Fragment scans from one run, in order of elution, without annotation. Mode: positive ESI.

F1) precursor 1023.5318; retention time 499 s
质荷比	相对强度
1001.540	14
787.409	13
730.387	16
581.375	23
428.220	14
421.178	14
365.224	11
337.228	15
310.217	17
292.133	35
280.170	11
275.107	11
272.165	13
258.112	12
245.132	11
235.122	11
230.117	16
229.158	22
226.122	22
217.137	13
215.142	49
209.095	11
197.132	64
183.152	22
181.100	38
169.136	83
155.084	31
136.078	100
127.089	13
120.083	19
115.089	10
110.073	12
101.073	18
86.098	32
84.046	14
72.083	39

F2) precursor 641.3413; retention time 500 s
质荷比	相对强度
344.185	5
323.175	2
245.132	3
244.132	3
235.122	2
229.158	5
227.106	4
226.122	5
217.136	5
215.142	3
212.142	2
205.121	2
199.111	3
197.131	3
195.116	3
183.152	4
181.100	3
169.136	5
155.084	2
136.078	8
129.104	3
120.083	15
118.088	2
116.073	3
115.088	5
110.073	10
104.055	5
101.073	7
98.062	4
86.098	11
84.083	4
84.046	7
72.082	17
71.070	4
70.067	100
56.051	4

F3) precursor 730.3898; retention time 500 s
质荷比	相对强度
428.219	3
344.186	6
292.133	3
278.154	3
269.110	3
245.132	3
244.133	4
235.122	4
229.158	4
227.106	6
226.122	6
217.137	5
215.142	5
205.121	2
199.111	4
197.131	6
195.116	4
183.152	4
181.100	4
169.136	8
155.084	2
136.078	9
126.057	3
120.083	16
115.089	6
110.073	12
104.055	5
101.073	9
98.062	5
86.098	9
84.083	2
84.046	8
72.082	17
71.070	4
70.067	100
56.051	5

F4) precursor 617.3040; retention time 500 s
质荷比	相对强度
344.185	5
323.175	3
245.132	3
244.132	4
235.122	2
230.117	5
229.158	7
227.106	5
226.122	6
217.137	6
215.142	4
212.142	3
205.121	3
199.111	3
197.131	3
195.116	3
183.152	6
181.100	3
169.136	4
155.084	3
136.078	8
129.104	4
120.083	15
116.073	4
115.089	4
110.073	8
104.055	4
101.073	5
98.062	4
86.098	12
84.083	4
84.046	7
72.082	17
71.070	4
70.067	100
56.051	4

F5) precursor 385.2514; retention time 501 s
质荷比	相对强度
272.163	3
244.132	2
230.161	4
230.116	7
229.158	35
217.136	3
215.142	11
205.121	2
183.152	3
169.136	3
155.084	7
136.078	8
129.104	2
127.089	7
120.083	10
118.088	2
116.073	8
110.073	5
86.098	16
84.083	3
84.046	4
72.082	21
71.070	4
70.067	100
56.051	2

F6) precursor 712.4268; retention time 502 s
质荷比	相对强度
344.185	4
323.175	2
278.153	2
269.110	2
245.132	3
244.132	4
235.122	4
229.158	5
227.106	4
226.122	6
217.136	5
215.142	2
212.142	2
205.121	2
199.111	3
195.116	4
183.152	4
181.100	3
169.136	3
155.084	2
136.078	4
129.104	2
126.057	2
120.083	17
115.088	6
110.073	12
104.055	5
101.073	8
98.062	5
86.098	8
84.082	3
84.046	9
72.082	14
71.070	4
70.067	100
56.051	5

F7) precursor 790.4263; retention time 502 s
质荷比	相对强度
428.219	3
344.186	6
278.154	2
269.110	3
245.132	3
244.133	3
235.122	4
229.158	4
227.106	6
226.122	7
217.137	5
215.142	4
212.142	2
205.121	2
199.111	5
197.131	2
195.116	4
183.152	4
181.100	3
169.136	5
155.084	3
136.078	4
126.057	3
120.083	15
118.088	2
115.089	6
110.073	12
104.055	5
101.073	8
98.062	5
86.098	8
84.046	8
72.082	13
71.070	5
70.067	100
56.051	4

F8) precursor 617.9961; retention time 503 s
质荷比	相对强度
344.184	2
245.132	2
244.132	3
230.116	3
229.158	4
227.106	3
226.122	4
217.136	4
215.142	3
205.121	2
195.116	2
183.152	4
155.084	2
136.078	4
129.104	3
120.083	13
116.073	3
115.089	4
110.073	8
104.055	4
101.073	5
98.062	4
86.098	12
84.083	3
84.046	7
72.082	15
71.070	4
70.067	100
56.051	4

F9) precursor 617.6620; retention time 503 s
质荷比	相对强度
344.185	3
323.175	2
245.132	2
244.132	3
230.116	3
229.157	5
227.106	3
226.121	4
217.136	4
215.142	3
205.121	2
195.115	2
183.152	5
155.084	2
136.078	5
129.104	3
120.083	14
116.072	3
115.088	4
110.073	8
104.055	4
101.073	5
98.062	4
86.098	12
84.082	4
84.046	7
72.082	15
71.070	4
70.067	100
56.051	4

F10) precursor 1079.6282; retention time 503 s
质荷比	相对强度
852.495	24
594.334	48
527.291	31
428.221	76
365.224	50
337.229	79
331.166	29
269.111	24
261.128	29
252.138	37
245.132	41
244.133	27
235.123	48
233.132	35
230.117	61
229.158	90
226.122	59
217.137	51
215.143	39
211.148	31
197.132	31
195.116	32
183.152	100
181.100	25
169.136	44
155.084	88
136.078	61
127.089	23
126.057	30
120.083	70
115.089	27
110.073	52
101.073	37
98.062	29
86.098	63
84.046	28

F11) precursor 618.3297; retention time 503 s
质荷比	相对强度
344.185	4
323.175	2
245.132	3
244.132	3
235.122	2
230.116	4
229.158	5
227.106	3
226.122	5
217.136	4
215.142	4
212.142	2
205.121	3
195.116	3
183.152	5
155.084	3
136.078	4
129.104	3
120.083	14
116.072	3
115.088	4
110.073	8
104.055	4
101.073	5
98.062	4
86.098	12
84.082	4
84.046	7
74.062	2
72.082	14
71.070	5
70.067	100
56.051	4

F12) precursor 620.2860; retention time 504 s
质荷比	相对强度
344.185	4
323.175	3
278.153	2
269.110	2
245.132	3
244.132	4
235.122	3
230.117	4
229.158	6
227.106	4
226.122	6
217.137	5
215.142	5
212.142	3
205.121	3
199.111	3
195.116	3
183.152	6
169.136	2
155.084	3
136.078	5
129.104	3
120.083	16
116.073	4
115.088	5
110.073	10
104.055	5
101.073	6
98.062	5
86.098	12
84.083	4
84.046	7
72.082	14
71.070	4
70.067	100
56.051	4

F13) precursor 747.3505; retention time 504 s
质荷比	相对强度
428.219	3
344.185	5
323.175	3
278.153	3
269.110	4
245.132	2
244.132	4
235.122	4
229.158	5
227.106	5
226.122	7
217.136	5
215.142	3
212.142	3
205.121	3
199.110	4
195.116	4
183.152	5
181.100	3
169.136	3
155.084	2
136.078	2
126.057	3
120.083	18
118.088	3
115.088	7
110.073	13
104.055	6
101.073	8
98.062	6
86.098	7
84.046	9
72.082	13
71.070	4
70.067	100
56.051	5

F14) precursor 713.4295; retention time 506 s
质荷比	相对强度
344.185	3
323.175	2
278.153	2
269.110	3
245.132	2
244.132	3
235.122	4
229.158	5
227.106	4
226.122	6
217.136	4
215.142	2
212.142	2
199.110	3
195.115	4
183.152	4
181.100	2
155.095	2
126.057	2
120.083	18
115.088	6
110.073	13
104.055	5
101.073	7
98.062	6
86.098	7
84.082	2
84.046	9
74.062	2
72.082	13
71.070	4
70.067	100
56.051	5

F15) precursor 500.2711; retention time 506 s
质荷比	相对强度
230.161	3
230.117	3
229.158	28
217.137	3
215.142	4
200.142	2
183.152	3
155.084	4
136.078	2
127.089	8
120.083	11
116.073	3
110.073	6
86.098	10
84.083	2
84.046	5
72.082	9
71.070	4
70.067	100
56.051	2

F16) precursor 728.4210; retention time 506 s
质荷比	相对强度
428.218	3
344.185	5
331.165	2
323.175	2
278.153	3
269.110	3
245.132	3
244.132	3
235.122	4
229.158	6
227.106	4
226.122	7
217.136	4
215.142	3
212.142	2
199.110	3
195.116	4
183.152	4
181.100	3
155.095	2
129.104	2
126.057	3
120.083	18
115.088	6
110.073	14
104.055	5
101.073	7
98.062	6
86.098	7
84.082	2
84.046	9
74.062	2
72.082	12
71.070	4
70.067	100
56.051	5

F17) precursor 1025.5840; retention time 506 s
质荷比	相对强度
852.495	15
594.333	13
530.305	25
428.220	32
365.224	16
341.187	11
337.229	26
331.166	13
308.202	11
261.127	11
252.138	12
245.132	18
244.133	14
235.123	19
233.132	13
230.162	12
230.117	22
229.158	100
226.122	30
217.137	22
215.143	15
211.148	14
195.116	14
183.152	36
169.136	12
155.084	39
136.078	14
127.089	14
126.057	14
120.083	35
115.089	13
110.073	20
101.073	15
98.062	12
86.098	33
84.046	11

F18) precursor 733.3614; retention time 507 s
质荷比	相对强度
428.219	3
344.185	5
331.165	2
323.175	3
278.153	3
269.110	3
266.128	2
245.132	3
244.132	4
235.122	5
229.158	8
227.106	5
226.122	7
217.136	5
215.142	3
212.142	3
199.111	4
195.116	5
183.152	5
181.100	3
169.136	3
155.095	2
155.084	2
126.057	3
120.083	19
115.088	7
110.073	15
104.055	6
101.073	8
98.062	6
86.098	7
84.046	9
72.082	12
71.070	5
70.067	100
56.051	5

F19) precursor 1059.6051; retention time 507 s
质荷比	相对强度
852.494	15
594.333	9
552.288	12
531.308	8
530.305	24
428.220	21
365.224	12
337.228	19
331.166	8
308.201	11
261.127	8
252.138	9
245.132	14
244.133	9
235.123	13
233.132	9
230.162	11
230.117	16
229.158	100
226.122	18
217.137	16
215.142	12
211.148	11
195.116	11
183.152	28
169.136	8
155.084	37
136.078	10
127.089	15
126.057	12
120.083	25
115.089	8
110.073	13
101.073	10
98.062	9
86.098	24

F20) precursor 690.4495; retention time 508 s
质荷比	相对强度
530.306	7
428.221	8
344.187	11
341.188	4
331.167	4
323.177	4
278.155	5
269.111	5
245.133	6
244.133	7
235.123	6
229.159	20
227.107	8
226.123	9
217.137	9
215.143	4
212.143	3
211.148	3
199.111	4
195.116	5
183.153	6
181.100	3
155.084	4
126.057	4
120.083	19
115.089	6
110.074	12
104.055	7
101.073	8
98.062	3
86.098	8
84.046	6
72.083	11
71.070	4
70.067	100
56.051	4

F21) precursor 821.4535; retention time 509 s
质荷比	相对强度
530.304	6
428.219	2
344.186	7
245.132	4
244.133	2
235.122	2
230.162	2
229.158	21
227.106	6
226.122	5
217.137	7
215.142	5
211.147	3
199.111	5
195.116	3
183.152	6
169.136	4
155.084	7
136.078	3
129.104	3
127.089	3
126.057	3
120.083	13
118.088	2
115.089	5
110.073	8
104.055	3
101.073	6
98.062	4
86.098	10
84.083	3
84.046	6
72.082	9
71.070	5
70.067	100

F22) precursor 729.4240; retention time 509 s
质荷比	相对强度
428.218	3
344.185	4
278.153	2
269.110	3
245.132	2
244.132	3
235.122	4
229.158	12
227.106	4
226.122	6
217.136	4
215.142	3
212.142	2
199.111	3
195.116	4
183.152	4
181.100	2
155.095	2
155.084	2
126.057	2
120.083	17
115.088	6
110.073	13
104.055	5
101.073	7
98.062	5
86.098	7
84.082	2
84.046	8
74.062	2
72.082	11
71.070	4
70.067	100
56.051	5

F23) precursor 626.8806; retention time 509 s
质荷比	相对强度
344.185	4
341.186	2
323.175	2
278.153	2
269.110	2
245.132	3
244.132	4
235.122	2
230.116	4
229.158	12
227.106	4
226.122	5
217.136	5
215.142	3
212.142	2
211.147	2
199.110	2
195.116	3
183.152	6
155.084	4
136.078	5
129.104	3
120.083	16
116.072	3
115.088	5
110.073	9
104.055	5
101.073	5
98.062	4
86.098	10
84.082	4
84.046	6
72.082	14
71.070	4
70.067	100
56.051	4

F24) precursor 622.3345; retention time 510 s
质荷比	相对强度
344.186	4
341.186	2
323.175	2
245.132	3
244.132	4
235.122	2
230.117	4
229.158	12
227.106	4
226.122	5
217.137	5
215.142	5
212.142	2
211.147	2
199.111	2
195.116	3
183.152	6
155.084	4
147.079	2
136.078	5
129.104	3
120.083	15
116.073	3
115.089	4
110.073	8
104.055	4
101.073	5
98.062	4
86.098	12
84.083	3
84.046	6
74.062	2
72.082	12
71.070	5
70.067	100
56.051	4

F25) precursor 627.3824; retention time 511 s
质荷比	相对强度
344.185	4
341.186	2
323.175	2
278.153	2
269.110	2
245.132	3
244.132	4
235.122	2
230.116	5
229.158	11
227.106	4
226.122	5
217.136	5
215.142	3
212.142	2
211.147	2
199.111	2
195.116	3
183.152	6
155.084	4
136.078	5
129.104	3
120.083	16
116.072	4
115.088	4
110.073	9
104.055	4
101.073	5
98.062	4
86.098	10
84.082	3
84.046	6
72.082	14
71.070	4
70.067	100
56.051	4

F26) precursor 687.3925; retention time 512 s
质荷比	相对强度
428.218	3
344.185	4
341.186	2
278.153	2
269.110	3
245.132	3
244.132	4
235.122	3
229.158	9
227.106	4
226.122	6
217.136	5
215.142	3
199.110	3
195.116	4
183.152	5
155.084	3
147.078	3
136.078	3
129.104	3
126.057	2
120.083	17
116.072	2
115.088	5
110.073	11
104.055	5
101.073	6
98.062	5
86.098	8
84.082	3
84.046	8
74.062	2
72.082	12
71.070	4
70.067	100
56.051	5

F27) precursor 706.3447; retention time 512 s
质荷比	相对强度
344.185	3
269.110	2
245.132	2
244.132	3
235.122	3
229.158	8
227.106	3
226.122	5
217.136	4
215.142	2
199.110	2
195.115	3
183.152	4
155.084	2
136.078	2
129.104	2
120.083	17
116.072	2
115.088	6
110.073	12
104.055	5
101.073	6
98.062	5
86.098	8
84.082	3
84.046	8
74.062	2
72.082	13
71.070	5
70.067	100
56.051	5

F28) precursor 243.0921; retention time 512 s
质荷比	相对强度
230.161	12
230.117	10
229.158	100
215.142	8
200.142	3
155.084	6
136.078	2
127.089	2
120.083	10
118.088	6
116.072	16
110.073	3
86.098	11
72.082	13
71.070	2
70.067	56

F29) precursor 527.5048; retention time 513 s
质荷比	相对强度
230.161	3
229.158	28
217.137	2
183.152	3
155.084	2
127.089	6
120.083	10
110.073	4
86.098	6
84.046	3
72.082	6
71.070	4
70.067	100

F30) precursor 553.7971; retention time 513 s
质荷比	相对强度
230.161	3
229.158	24
217.136	2
183.152	3
155.084	4
136.078	2
127.089	7
120.083	10
116.073	2
110.073	2
86.098	7
84.046	4
72.082	7
71.070	4
70.067	100

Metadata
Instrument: Q Exactive
Preparation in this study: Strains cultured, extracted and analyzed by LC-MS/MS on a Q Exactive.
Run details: run type: pooled QC
Project: Tiny Earth JGI strains Batch 1
MassIVE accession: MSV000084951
